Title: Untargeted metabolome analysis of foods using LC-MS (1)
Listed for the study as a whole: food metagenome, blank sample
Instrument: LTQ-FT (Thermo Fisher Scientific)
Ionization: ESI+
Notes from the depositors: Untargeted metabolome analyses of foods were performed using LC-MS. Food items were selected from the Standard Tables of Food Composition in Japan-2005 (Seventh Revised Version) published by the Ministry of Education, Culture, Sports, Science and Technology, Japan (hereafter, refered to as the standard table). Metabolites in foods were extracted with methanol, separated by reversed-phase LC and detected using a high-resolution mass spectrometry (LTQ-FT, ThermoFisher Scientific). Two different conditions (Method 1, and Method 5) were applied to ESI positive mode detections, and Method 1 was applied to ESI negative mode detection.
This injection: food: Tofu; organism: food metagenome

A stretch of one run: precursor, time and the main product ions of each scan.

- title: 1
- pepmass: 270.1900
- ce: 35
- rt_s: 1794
182.0018;3.63
183.1844;2.51
210.1261;12.25
211.1092;71.73
228.1126;3.88
236.2581;3.91
252.0183;3.52
253.1522;100.00

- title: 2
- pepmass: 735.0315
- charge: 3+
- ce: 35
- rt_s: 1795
581.7275;12.66
596.3945;24.01
671.5408;15.26
680.6937;65.53
804.4595;28.22
805.2543;43.82
844.4096;37.65
845.2943;22.34
1045.0901;13.05
1895.6940;15.81
1907.9581;14.86
1924.6136;27.25
1937.2064;12.60
1956.4631;18.49
1972.7395;100.00
1973.3834;44.29
1989.8572;87.84
1992.1472;19.58

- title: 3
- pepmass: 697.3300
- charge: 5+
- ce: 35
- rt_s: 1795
782.1710;16.36
786.4260;67.87
807.6221;56.59
827.2369;62.50
832.2274;100.00
841.5010;21.37
1796.2626;15.54
1834.1910;78.32
1846.6112;64.75
1872.8875;14.54
1899.6224;29.00
1948.3923;29.30
1969.4965;19.02
1978.3605;27.59
1980.9677;25.37
1982.2424;14.20
1983.5077;12.87
1984.5265;49.22

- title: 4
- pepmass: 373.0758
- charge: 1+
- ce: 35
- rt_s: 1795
129.1604;2.05
180.9401;100.00
210.9093;4.12
299.7908;2.48
305.1956;3.89
308.9892;7.56
311.7982;2.42
327.1499;4.52
331.8512;7.73
338.9951;2.11
355.0963;25.15
357.3049;3.16
358.2993;8.43
360.3766;4.49

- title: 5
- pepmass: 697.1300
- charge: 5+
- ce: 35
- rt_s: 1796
827.2376;4.48
832.1376;3.67
841.5685;2.11
1949.7439;2.37
1952.5935;2.55
1962.8124;14.43
1965.2089;20.87
1966.4147;6.87
1975.6882;9.12
1988.5353;4.58
1993.3663;4.04
1996.6915;100.00

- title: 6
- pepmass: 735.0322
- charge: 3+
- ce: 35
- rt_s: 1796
596.4686;23.65
680.7079;92.19
764.6189;14.55
804.5877;89.60
844.3964;51.27
1757.7571;12.77
1864.3547;36.55
1899.0920;11.68
1932.9027;38.50
1953.6310;15.34
1956.8199;100.00
1969.8977;72.90
1979.6337;39.36
1982.4901;18.25
1990.6998;18.26
1991.3058;42.04
1997.2843;70.31
1998.4601;48.05

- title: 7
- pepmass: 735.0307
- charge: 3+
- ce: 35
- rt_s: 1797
596.3981;39.72
671.7237;23.86
680.5051;68.12
681.1093;64.89
764.4452;17.98
804.6880;100.00
805.4513;15.00
844.3563;68.12
845.3840;21.26
1913.7000;14.53
1942.0624;54.30
1945.9889;33.57
1950.6399;37.52
1961.1678;11.61
1970.0184;22.07
1982.6218;14.05
1989.7465;26.78
1991.9651;15.55

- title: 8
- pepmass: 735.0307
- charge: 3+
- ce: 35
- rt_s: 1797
581.5595;12.99
596.5256;40.84
671.7161;23.27
680.6866;100.00
764.5894;15.89
804.6976;87.11
844.4579;64.31
845.4301;13.50
1868.7523;12.72
1934.4872;13.67
1949.0891;88.18
1959.9794;22.20
1967.2018;16.37
1968.9552;17.08
1970.7289;27.37
1976.2621;46.31
1991.2317;59.13
1998.7990;25.34

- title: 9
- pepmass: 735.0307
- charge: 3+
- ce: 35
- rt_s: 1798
578.4418;7.87
596.4193;25.17
597.5276;9.24
680.5901;68.07
681.5698;22.81
764.4793;8.90
804.3752;40.11
805.0475;35.69
844.3422;38.77
845.4227;14.59
1044.8041;8.87
1940.5969;9.80
1941.7125;7.98
1955.4031;11.52
1969.6740;7.59
1973.2620;7.78
1991.0393;100.00
1995.4467;9.17

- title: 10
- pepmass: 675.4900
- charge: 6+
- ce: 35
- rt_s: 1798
641.1740;19.08
647.9811;15.17
701.2706;15.23
712.6113;22.61
759.2779;15.36
778.0997;15.44
780.9809;24.24
784.5775;16.36
791.2288;26.22
793.5060;15.98
817.1027;16.47
1769.1814;14.97
1935.5372;15.76
1981.5963;100.00
1985.4767;14.28
1991.8899;42.63
1994.1200;35.50
1996.8287;24.26

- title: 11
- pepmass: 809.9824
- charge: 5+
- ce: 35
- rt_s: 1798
727.7142;5.27
754.8774;7.69
984.4277;7.21
1819.7567;6.88
1914.6757;6.87
1933.0940;15.97
1946.9220;5.91
1962.8479;31.57
1968.8939;7.66
1969.8147;12.62
1976.8207;10.46
1982.9777;100.00
1984.4647;13.84
1989.3915;15.48
1992.2092;15.37
1993.7511;11.68
1994.5941;7.06
1999.3977;7.90

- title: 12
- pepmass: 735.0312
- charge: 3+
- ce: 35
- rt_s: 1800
523.8760;11.16
596.4167;45.34
671.4249;19.53
680.6492;100.00
681.5446;14.82
764.5236;15.16
765.4604;12.55
804.3772;50.24
805.0401;93.07
844.4398;65.97
845.3987;21.23
1044.6482;10.36
1973.0494;17.48
1981.3616;20.95
1986.3260;30.83
1990.0105;44.14
1993.0471;8.56
1998.6080;39.77

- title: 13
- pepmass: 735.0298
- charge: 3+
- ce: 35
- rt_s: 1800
596.3459;21.19
680.5681;52.78
725.5040;16.20
764.5906;15.44
804.5047;33.94
844.4271;41.14
859.9127;11.23
1855.3568;30.32
1893.0983;42.72
1897.0482;13.05
1920.9485;23.95
1941.1241;100.00
1949.7279;35.74
1978.0746;27.56
1979.0090;13.05
1984.7369;19.59
1988.2997;46.41
1989.0916;24.11

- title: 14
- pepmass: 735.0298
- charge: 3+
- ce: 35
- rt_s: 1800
596.4549;33.13
671.5907;10.72
680.6243;88.28
681.5994;19.86
764.5634;14.98
804.7706;100.00
805.6725;12.87
844.3906;49.78
845.3102;13.21
903.7214;17.22
1044.6758;11.74
1771.9984;15.94
1924.4763;22.08
1974.2311;24.90
1976.3019;14.00
1979.7664;34.77
1993.4811;15.95
1996.1193;27.49

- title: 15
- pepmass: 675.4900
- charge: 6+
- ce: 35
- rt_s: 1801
615.3307;12.77
635.3582;10.52
648.3052;11.74
656.5532;13.29
660.8715;15.80
686.8477;11.24
763.8314;20.94
781.9569;11.97
785.0013;26.98
1855.7902;15.33
1869.7828;24.49
1931.2933;19.64
1933.2201;92.58
1935.1506;22.16
1967.0248;12.78
1973.2303;14.10
1975.9089;60.16
1983.5408;100.00

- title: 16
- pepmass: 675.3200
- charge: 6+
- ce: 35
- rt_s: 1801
631.5333;16.97
653.6636;21.11
665.2978;14.75
666.1371;15.54
781.2655;15.20
784.9888;31.96
807.4499;16.37
887.2735;16.97
1875.5133;24.04
1948.5031;63.87
1956.1385;27.71
1960.2633;19.64
1985.4747;100.00
1987.1506;54.93
1988.0388;39.04
1991.3322;73.39
1992.3317;48.22
1994.0634;61.33

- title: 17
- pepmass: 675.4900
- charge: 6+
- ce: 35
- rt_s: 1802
654.1539;12.30
690.4560;11.22
750.2487;11.22
761.5796;16.10
764.7360;14.78
785.0988;14.20
1916.6647;11.82
1921.7269;34.25
1931.6217;12.59
1934.5730;11.20
1956.8826;33.13
1962.4437;71.53
1966.0494;12.70
1971.3665;100.00
1982.1373;12.76
1989.3616;9.80
1991.6678;13.59
1994.2670;39.31

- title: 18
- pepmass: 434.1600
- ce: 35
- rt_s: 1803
128.0461;100.00
198.9643;8.45
264.0550;20.13
270.3112;26.88
284.8723;10.25
287.1447;9.35
302.1938;13.59
305.2324;14.37
359.4048;10.75
362.4073;7.84
372.7106;22.56
373.3755;33.35
397.2108;9.21
398.1567;12.54
404.4782;37.57
416.4230;58.11
419.2165;7.32
423.1700;8.56

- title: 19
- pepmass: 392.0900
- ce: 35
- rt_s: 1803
149.0441;76.71
149.9534;11.65
166.9862;29.13
243.9531;11.64
245.1724;16.10
261.1209;18.70
279.1530;100.00
280.0048;18.63
310.8233;7.54
320.1768;5.61
324.2579;10.44
335.3686;13.67
343.6897;9.62
365.0307;5.96
373.2235;15.36
374.1484;17.63
375.0489;10.78
379.8280;21.61

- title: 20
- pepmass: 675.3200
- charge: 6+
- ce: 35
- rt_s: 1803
653.9738;6.60
665.1341;7.34
665.7758;7.14
744.9758;8.13
781.3967;17.64
796.6316;7.64
826.0651;7.15
922.0884;7.92
922.6972;9.36
955.1223;6.53
1695.2426;76.03
1873.9539;26.05
1945.6884;8.83
1949.5583;78.27
1953.0164;100.00
1988.1949;11.90
1989.7360;12.73
1998.2297;32.79

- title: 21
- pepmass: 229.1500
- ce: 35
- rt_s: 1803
86.0105;3.33
115.9100;100.00
183.1526;4.17
211.0107;11.54

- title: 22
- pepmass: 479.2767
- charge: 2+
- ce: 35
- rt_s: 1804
232.1638;6.29
340.7888;17.80
354.8896;8.07
364.3426;6.52
399.8236;26.68
404.3598;15.56
413.3623;36.79
414.0534;9.02
421.4727;14.21
461.3392;5.55
470.7819;100.00
471.4439;35.13
556.0136;5.70
568.8035;5.31
611.4463;10.97
726.6039;25.95
727.7953;6.51
825.4305;9.58

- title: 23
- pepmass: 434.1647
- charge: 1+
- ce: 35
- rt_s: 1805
127.9641;100.00
252.8226;4.13
305.1606;6.48
322.3618;6.61
341.3665;3.54
343.7134;3.66
361.1907;5.04
371.1862;6.71
389.2807;11.77
401.1086;7.60
403.0408;3.85
414.1406;4.72
415.1837;3.58
416.3120;23.56
417.1624;12.96
420.0688;4.09
422.6819;3.76
425.9297;4.06

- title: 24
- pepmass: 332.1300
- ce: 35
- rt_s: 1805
127.0381;3.63
152.9118;5.50
155.0695;4.41
169.9919;14.03
173.0526;3.42
179.9307;65.33
193.0032;6.72
200.9928;2.52
203.0996;4.74
215.0681;9.10
218.9067;100.00
260.9959;36.79
271.9604;3.17
279.0273;52.64
297.1180;4.83
314.1376;22.99
315.0240;15.31
322.7986;4.38

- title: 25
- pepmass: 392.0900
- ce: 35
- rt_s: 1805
149.0173;100.00
150.1337;33.62
182.0274;8.26
209.1421;9.04
244.7751;17.37
260.1429;14.84
260.7798;19.48
263.1028;11.90
279.0789;69.09
279.9501;19.23
303.1092;10.11
324.0867;19.38
373.3310;28.64
374.2485;30.98
375.0580;9.22
376.0906;11.67
383.3003;18.03
386.8096;14.50

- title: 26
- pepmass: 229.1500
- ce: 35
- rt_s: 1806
85.9798;5.80
115.9371;100.00
147.0630;2.71
183.0898;4.50
211.0402;10.11

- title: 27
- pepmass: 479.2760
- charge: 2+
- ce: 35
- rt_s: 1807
363.8831;4.62
390.7899;7.46
399.2936;25.76
400.0155;9.23
405.2769;6.49
413.3125;32.06
413.9751;20.97
421.7304;7.20
422.6374;7.11
461.5937;8.92
469.7045;4.88
471.0869;100.00
515.5386;4.69
518.3233;5.20
549.4391;4.83
611.4461;12.94
660.9400;5.22
726.5984;32.67

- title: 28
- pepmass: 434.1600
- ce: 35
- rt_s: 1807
127.9465;100.00
192.8368;4.97
247.1575;5.64
297.3639;7.18
345.3884;10.67
359.1947;7.04
363.8090;5.91
383.4620;6.03
389.0949;11.44
397.0273;6.85
397.8683;8.15
415.1371;21.31
417.5000;11.89
419.0617;12.13
419.9675;5.44
422.4688;5.05
424.9286;4.70
426.0249;26.15

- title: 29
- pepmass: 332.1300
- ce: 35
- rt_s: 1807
144.9666;6.60
152.8251;10.85
163.0341;6.65
169.9270;12.72
172.9842;7.97
179.9539;71.39
200.8915;5.80
203.0734;12.29
214.9982;9.77
218.9629;100.00
253.9573;3.37
256.0540;3.85
261.0780;42.94
279.1054;68.70
296.2128;2.84
297.0642;2.72
314.0546;24.84
314.6876;32.52

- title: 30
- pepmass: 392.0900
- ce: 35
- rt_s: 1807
148.9854;100.00
149.9799;8.72
166.9585;40.48
217.1254;7.26
230.0764;8.50
245.1537;28.25
279.0444;93.55
280.1392;12.88
306.0472;17.83
350.9177;9.77
356.2343;8.27
360.7572;20.15
373.2059;11.33
374.1552;33.23
375.1688;22.50
379.9030;14.94
380.7286;31.81
383.3613;10.66

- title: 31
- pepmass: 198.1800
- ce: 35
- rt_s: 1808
68.8902;17.60
81.0487;34.23
82.9920;72.41
85.8850;15.44
92.9990;36.91
94.9846;26.88
96.9853;100.00
99.9984;29.20
106.9934;47.44
110.9112;57.08
114.0266;15.04
121.0200;83.40
124.1253;13.31
124.9590;21.95
128.0350;32.93
156.8635;32.64
163.1416;24.57
180.0172;26.10

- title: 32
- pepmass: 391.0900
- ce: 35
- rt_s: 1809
149.0038;100.00
166.9690;15.75
180.9878;67.33
197.8604;3.20
231.1617;2.43
241.7667;2.47
244.1677;3.50
260.0423;7.09
279.0308;67.82
289.3397;3.59
299.2992;3.49
310.3323;5.82
326.3244;3.56
350.2045;2.09
353.4388;2.38
355.1430;5.20
356.3753;2.29
373.4344;10.93

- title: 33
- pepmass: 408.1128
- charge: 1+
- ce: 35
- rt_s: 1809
159.9211;4.77
199.2458;11.88
226.9436;12.33
245.9013;4.01
279.1477;4.13
296.8031;2.16
322.1177;2.93
341.2460;3.41
354.0187;2.11
355.4205;2.23
364.2767;45.51
371.7595;4.66
372.7046;10.10
386.2086;3.35
389.4056;8.05
390.1583;24.87
390.8364;100.00
399.3550;21.42

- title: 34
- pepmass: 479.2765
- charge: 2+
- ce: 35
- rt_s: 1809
341.3028;5.32
346.1395;5.39
354.8642;5.97
390.8434;6.93
399.3199;23.80
399.9734;7.38
404.5663;11.57
413.3908;82.57
421.0683;8.51
461.4330;8.23
462.4231;10.94
470.7995;100.00
471.4281;41.75
611.4109;18.70
612.5004;6.42
726.4722;31.76
727.5027;12.66
825.6787;12.29

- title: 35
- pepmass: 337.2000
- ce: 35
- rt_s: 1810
252.0709;100.00
278.2704;40.70
291.9942;3.11
319.0060;4.87
328.2270;4.44

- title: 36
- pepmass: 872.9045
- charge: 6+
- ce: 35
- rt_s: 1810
772.1178;12.13
821.0121;16.76
830.1221;17.69
834.1552;11.41
837.2207;22.73
842.1671;12.47
847.9796;12.81
936.7151;12.05
984.8901;13.57
1046.4022;12.52
1052.4890;13.17
1921.3329;100.00
1943.3729;10.87
1945.8083;11.36
1959.9529;20.85
1966.5013;21.13
1980.8749;14.64
1983.1530;14.83

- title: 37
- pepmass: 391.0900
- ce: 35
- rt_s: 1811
148.9641;100.00
166.9682;21.55
181.1647;47.80
209.1493;4.43
237.0233;2.54
257.3112;5.02
262.2977;6.38
278.9255;70.51
331.0090;2.30
332.1685;5.96
347.1757;3.27
354.0984;2.76
355.2462;6.04
372.8072;61.82
373.4413;5.00
374.1092;4.75
376.0565;4.56
379.1346;7.98

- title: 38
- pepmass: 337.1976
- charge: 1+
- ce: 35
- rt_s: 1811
186.1276;2.30
252.1903;100.00
278.1206;46.80
319.0263;6.99
328.0251;2.28

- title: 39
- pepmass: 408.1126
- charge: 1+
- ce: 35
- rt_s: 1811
199.0839;12.62
227.0563;59.72
228.1102;5.86
246.1776;46.75
264.8878;9.30
279.1948;36.99
293.7596;18.87
322.1915;37.04
343.1183;27.22
363.0559;17.16
364.2058;100.00
365.3850;7.85
369.3756;7.59
382.0525;6.02
391.3793;26.39
395.9177;35.01
398.9486;12.61
400.4120;17.05

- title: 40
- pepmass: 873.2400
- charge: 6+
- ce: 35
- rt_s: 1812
772.0471;11.08
820.9533;19.87
823.8453;12.27
837.2768;38.09
842.0531;12.99
861.3074;21.12
938.7906;12.79
945.9873;9.71
1008.7861;10.57
1891.3220;15.49
1917.8855;13.28
1954.5443;84.86
1955.7650;9.59
1973.7532;25.37
1977.9694;24.56
1979.7366;19.49
1994.2614;100.00
1995.9410;10.07

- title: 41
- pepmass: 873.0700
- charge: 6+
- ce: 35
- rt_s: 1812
817.6696;12.50
820.9134;21.03
824.1143;17.92
830.3090;14.70
837.3641;36.11
851.3945;15.50
861.1103;21.30
985.1699;15.55
1005.2813;14.16
1008.8795;11.56
1845.8782;30.18
1952.7517;10.63
1953.5496;38.82
1956.9885;64.75
1962.6580;18.26
1975.1331;100.00
1981.1125;11.98
1994.8826;38.50

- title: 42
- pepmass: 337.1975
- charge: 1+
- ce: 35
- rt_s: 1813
252.1805;100.00
278.1622;43.24
319.1816;3.35

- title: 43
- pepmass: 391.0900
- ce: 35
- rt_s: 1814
148.9470;100.00
166.9471;23.58
181.0626;37.60
224.8613;3.12
254.1643;3.60
275.2468;3.92
279.0151;80.76
293.2016;3.75
313.2694;2.95
344.8471;3.18
349.8203;4.95
355.2843;7.79
370.8419;5.05
372.7551;34.81
373.3573;3.46
375.4088;4.10
385.1212;7.39

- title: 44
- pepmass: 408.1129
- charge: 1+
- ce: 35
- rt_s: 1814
160.0728;7.82
199.1943;7.24
227.0287;38.94
228.2051;7.67
231.2399;5.69
246.0997;16.49
258.2487;5.78
267.1825;5.58
322.2742;13.16
361.9655;5.65
363.2267;5.88
364.1433;39.18
369.9114;8.27
372.7156;31.86
379.3071;11.07
389.9676;34.86
390.8266;100.00
392.6841;5.93

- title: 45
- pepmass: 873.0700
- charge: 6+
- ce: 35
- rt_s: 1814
807.0850;5.95
818.0039;8.03
823.9548;6.16
837.3257;8.45
842.3552;6.11
843.7270;7.15
845.6442;7.96
846.6471;6.23
881.4608;6.66
946.5921;7.71
1008.6845;6.81
1919.9159;8.09
1959.8873;100.00
1961.9890;56.05
1964.3876;10.59
1973.1844;12.34
1977.7463;6.69
1992.6141;31.20

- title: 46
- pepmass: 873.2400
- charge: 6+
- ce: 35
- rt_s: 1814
806.9545;22.07
813.1425;20.76
821.0569;21.07
823.9017;32.84
830.3389;44.48
837.3087;70.70
842.2939;23.28
845.8475;27.76
857.2123;20.94
945.6677;23.46
985.3203;26.42
1005.3755;37.06
1093.4501;29.79
1967.2429;22.64
1969.7147;20.19
1977.2542;73.58
1979.4296;100.00
1997.3304;40.43

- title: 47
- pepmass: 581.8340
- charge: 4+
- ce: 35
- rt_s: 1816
419.2340;7.29
541.6348;5.13
556.3818;6.91
563.3795;10.86
641.8996;5.30
642.5536;8.32
655.0455;4.37
678.4778;4.66
684.0432;7.73
703.2652;8.75
709.2167;100.00
713.2130;8.25
721.7841;19.47
722.4908;5.91
1978.8512;10.58
1984.7445;11.13
1992.6454;8.94
1995.6954;7.63

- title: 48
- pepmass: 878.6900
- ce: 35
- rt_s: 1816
615.1192;29.90
792.4437;35.21
798.7820;19.86
833.7618;21.22
834.3976;47.23
849.7210;100.00
853.8261;21.50
856.1665;25.71
857.3843;70.01
860.3040;31.61
862.2055;22.37
867.7189;19.05

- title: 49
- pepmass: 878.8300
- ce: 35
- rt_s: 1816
725.5858;15.61
751.1658;16.30
795.6739;17.18
822.2916;30.80
830.1486;38.44
831.9735;14.69
833.8813;29.40
834.7894;21.27
836.2983;39.65
845.4208;26.17
849.8764;100.00
856.0825;70.15
857.1615;36.44
858.2570;15.02
863.7552;31.59
865.6290;16.45

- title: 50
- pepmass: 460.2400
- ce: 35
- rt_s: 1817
211.9739;17.35
229.1230;11.11
232.1613;57.03
299.9354;10.30
306.7545;6.35
328.1335;100.00
332.3605;3.48
405.2177;2.98
412.3412;6.46
414.3203;4.86
416.2285;3.14
419.1974;14.10
425.2791;7.42
438.8821;8.11
442.2208;65.82
443.4042;13.28
448.1052;6.59
451.4493;25.44

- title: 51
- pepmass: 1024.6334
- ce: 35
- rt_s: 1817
776.1362;33.86
887.6432;24.18
931.8646;21.84
946.6991;72.30
952.4689;37.46
954.2526;52.81
965.8220;21.49
970.1136;21.71
971.3779;25.01
972.8179;50.08
984.7184;34.92
989.7605;91.14
998.6483;40.33
999.9020;100.00
1003.3182;42.95
1011.4248;35.51
1013.8953;27.34

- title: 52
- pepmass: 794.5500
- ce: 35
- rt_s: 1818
696.1599;21.29
697.8005;24.10
699.8521;19.70
716.2816;49.93
720.2446;21.13
741.5284;28.86
745.7502;42.09
747.8354;39.87
750.9200;32.91
751.7775;23.51
753.3204;48.07
756.9642;90.48
771.1340;76.17
776.6382;100.00
777.5339;42.75
780.9850;57.28
781.6636;45.85
784.3956;28.20

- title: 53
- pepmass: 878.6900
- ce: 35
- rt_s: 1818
776.1582;32.48
795.4044;56.60
832.9767;86.42
833.9376;84.32
836.5743;50.19
852.3125;53.87
856.1178;100.00
857.3650;41.18
867.4489;73.66

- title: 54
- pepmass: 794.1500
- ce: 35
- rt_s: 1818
679.9193;31.79
694.1560;30.05
699.5972;60.79
710.7174;43.95
712.5811;49.56
715.9958;39.48
727.5150;33.52
745.6532;42.82
747.8198;57.47
750.1684;30.10
753.5159;32.23
756.8998;28.27
762.8098;26.25
766.0342;94.68
767.4114;35.47
771.4385;66.31
773.1968;37.92
776.8840;100.00

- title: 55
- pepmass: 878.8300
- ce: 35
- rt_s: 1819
771.6419;24.25
789.6923;24.17
795.4028;24.02
810.1341;27.28
811.4144;25.73
831.4885;37.62
833.7407;35.78
834.4517;28.26
842.5649;34.56
849.4346;29.52
850.0995;72.43
852.4199;27.79
853.3102;32.13
856.0761;100.00
857.2596;28.57
859.7077;47.41

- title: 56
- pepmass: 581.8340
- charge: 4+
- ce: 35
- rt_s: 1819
709.0472;14.72
1891.8582;23.91
1925.5101;7.92
1939.9065;7.95
1943.6608;8.44
1949.0299;22.61
1952.2878;8.95
1954.0907;14.07
1963.6628;28.25
1965.7091;59.38
1967.7039;8.83
1973.7723;11.19
1979.1349;15.49
1981.6818;100.00
1985.9001;53.56
1993.7535;93.21
1996.4698;8.83
1999.5277;12.87

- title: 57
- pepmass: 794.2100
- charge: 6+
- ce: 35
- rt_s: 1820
757.2137;18.46
772.9153;13.43
889.0876;17.18
930.4985;19.54
931.1811;18.84
935.2779;42.24
963.1290;26.22
963.7990;15.20
1896.0314;23.06
1917.3397;38.82
1919.8088;14.45
1921.6692;55.18
1929.5885;31.45
1952.8279;100.00
1978.4908;50.88
1979.7640;34.25
1983.5687;16.10
1984.2599;35.55

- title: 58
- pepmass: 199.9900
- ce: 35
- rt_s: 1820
158.9051;100.00

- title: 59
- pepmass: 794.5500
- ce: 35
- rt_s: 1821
658.1147;21.46
659.7177;33.74
679.9451;62.79
712.8495;51.71
715.9687;29.37
721.4174;32.42
742.4324;28.98
745.7741;44.21
751.3858;28.27
753.2692;69.38
756.9207;100.00
769.3677;39.21
771.2578;90.14
773.1725;20.78
774.9421;20.41
776.7649;99.71
779.5433;23.68
782.3930;25.10

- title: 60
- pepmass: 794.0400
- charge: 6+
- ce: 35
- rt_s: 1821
756.9588;11.21
874.3465;14.50
889.4891;15.43
930.6910;14.10
931.4282;10.58
935.1812;16.48
963.3386;11.31
1019.1403;11.27
1845.3712;23.58
1896.3444;24.11
1938.4999;13.28
1942.3518;100.00
1955.1151;16.47
1970.4777;21.15
1973.8918;11.46
1976.9757;21.79
1989.1832;16.46
1990.9539;12.43

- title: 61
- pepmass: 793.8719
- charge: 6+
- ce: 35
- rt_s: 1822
782.5177;13.88
903.3237;12.07
935.5870;21.92
962.7058;11.75
963.7964;16.44
1894.6755;49.56
1896.6464;48.36
1919.6204;12.51
1932.1525;14.11
1944.2330;27.44
1951.1354;11.47
1953.4388;41.24
1961.1180;15.08
1963.5018;27.08
1976.3416;11.50
1980.8748;100.00
1987.2136;16.59
1998.8035;13.50

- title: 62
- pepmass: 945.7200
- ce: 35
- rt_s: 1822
775.1749;22.65
824.1025;20.23
845.6094;25.58
887.9761;24.29
892.9365;29.77
895.9258;55.67
916.7498;59.32
919.0989;100.00
920.1531;38.13
924.0965;36.40

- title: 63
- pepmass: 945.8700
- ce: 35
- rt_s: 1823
885.2083;35.51
890.4085;28.30
902.5102;56.70
916.8453;100.00
917.4511;53.56
919.1298;29.87
934.8911;40.83

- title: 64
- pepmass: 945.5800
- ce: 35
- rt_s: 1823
842.5324;20.57
845.4960;14.97
864.3329;15.24
869.5779;17.56
891.3510;15.95
914.1473;17.10
916.4393;72.13
919.1707;100.00
929.4938;19.27
931.6336;21.62

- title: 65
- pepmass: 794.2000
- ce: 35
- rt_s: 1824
664.8466;18.20
679.5670;38.33
683.4245;22.64
695.8181;41.04
712.9684;38.55
721.5681;100.00
734.4863;44.38
738.3986;12.23
743.8806;23.18
746.1462;12.34
756.9681;91.75
759.0389;31.37
771.4179;52.69
772.3947;95.51
776.8626;66.26
777.5093;61.38
782.2935;16.87
783.3492;19.70

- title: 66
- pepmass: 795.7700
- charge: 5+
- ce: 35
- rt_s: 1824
762.1302;17.66
765.7020;17.88
827.2596;47.56
866.7321;20.06
916.1548;18.48
920.5123;31.81
961.2806;75.05
1941.2389;21.64
1960.6957;21.92
1967.1340;63.38
1971.4338;53.96
1973.1417;100.00
1975.7830;18.84
1980.1013;23.27
1981.0206;93.31
1991.2543;85.21
1994.5002;49.83
1998.8015;31.81

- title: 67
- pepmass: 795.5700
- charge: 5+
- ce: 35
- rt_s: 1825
762.1552;29.42
765.5352;53.86
771.9840;62.11
827.1730;73.29
841.5410;20.65
866.6627;53.71
916.1755;50.83
920.5153;51.71
955.2441;27.08
956.6926;40.99
961.2041;87.89
1911.6129;53.96
1923.1775;31.32
1928.2670;100.00
1958.1863;26.27
1970.5104;39.33
1977.5172;45.02
1992.1185;65.72

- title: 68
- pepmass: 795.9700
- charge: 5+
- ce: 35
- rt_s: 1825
731.6099;22.86
762.1378;13.20
765.6478;77.05
772.1907;36.99
827.1794;43.02
866.8030;25.32
895.1450;15.50
916.4081;15.31
920.5163;34.47
955.3439;31.88
956.7967;15.86
961.3254;100.00
1839.9094;14.20
1929.6820;44.95
1940.9695;16.13
1947.2047;17.66
1954.1530;13.15
1985.7595;21.24

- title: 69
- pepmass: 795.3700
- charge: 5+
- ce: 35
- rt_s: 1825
680.1234;29.37
721.3688;34.28
722.0419;25.39
762.0093;25.34
765.4343;40.60
768.8280;31.54
771.7155;43.68
827.0755;42.16
866.5565;45.63
915.9457;35.89
920.4053;26.37
935.8780;42.55
954.8784;52.54
956.7309;35.82
961.1426;100.00
1884.0323;35.18
1978.8015;49.76
1997.0763;82.03

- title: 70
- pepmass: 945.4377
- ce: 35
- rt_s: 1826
836.4407;28.57
839.8587;39.32
845.5236;46.66
860.6279;33.82
892.3214;28.63
895.9411;43.39
916.4139;49.76
919.1569;100.00
919.8400;34.83
929.1343;47.38

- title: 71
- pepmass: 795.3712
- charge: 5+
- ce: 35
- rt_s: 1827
731.4318;23.40
733.1164;21.88
760.0827;16.00
762.0886;21.98
765.6225;57.91
771.9962;24.30
783.3466;19.27
827.1486;54.05
866.6655;37.50
880.9332;14.66
916.0585;40.38
920.5417;50.34
955.2889;46.24
956.8542;40.48
961.2427;100.00
1947.2687;24.02
1972.4330;45.00
1983.9490;21.66

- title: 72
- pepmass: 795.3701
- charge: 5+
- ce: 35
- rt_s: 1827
731.3375;15.15
762.0131;14.81
765.5761;51.03
772.1831;24.12
784.9557;10.91
827.0789;42.53
841.3625;16.77
866.7997;16.36
895.1975;15.78
916.1551;32.50
920.3633;46.53
952.1921;16.47
955.1910;24.58
956.6574;25.20
961.1022;100.00
1959.7794;14.59
1989.1335;19.48
1992.0856;10.97

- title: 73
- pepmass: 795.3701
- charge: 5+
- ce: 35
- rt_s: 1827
731.3697;14.93
762.1275;20.51
765.6661;67.24
772.4333;20.62
783.3630;9.32
784.9631;16.24
827.2701;64.79
841.4892;13.85
866.7346;25.17
881.0652;12.82
916.1878;28.88
920.5688;44.73
930.6520;15.10
955.2390;39.99
956.8416;35.01
961.3426;100.00
1952.5238;14.15
1989.6116;10.33

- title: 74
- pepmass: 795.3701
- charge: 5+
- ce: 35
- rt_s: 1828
731.4415;13.48
733.0974;16.85
765.6932;43.97
772.2407;23.49
783.2516;7.91
785.1732;11.11
827.2624;44.63
841.5585;12.66
866.5766;12.98
916.1495;30.81
920.6962;39.45
930.7283;9.44
955.4391;30.10
956.9321;25.78
961.3155;100.00
1931.8932;12.40
1937.4584;9.22
1961.3728;11.68
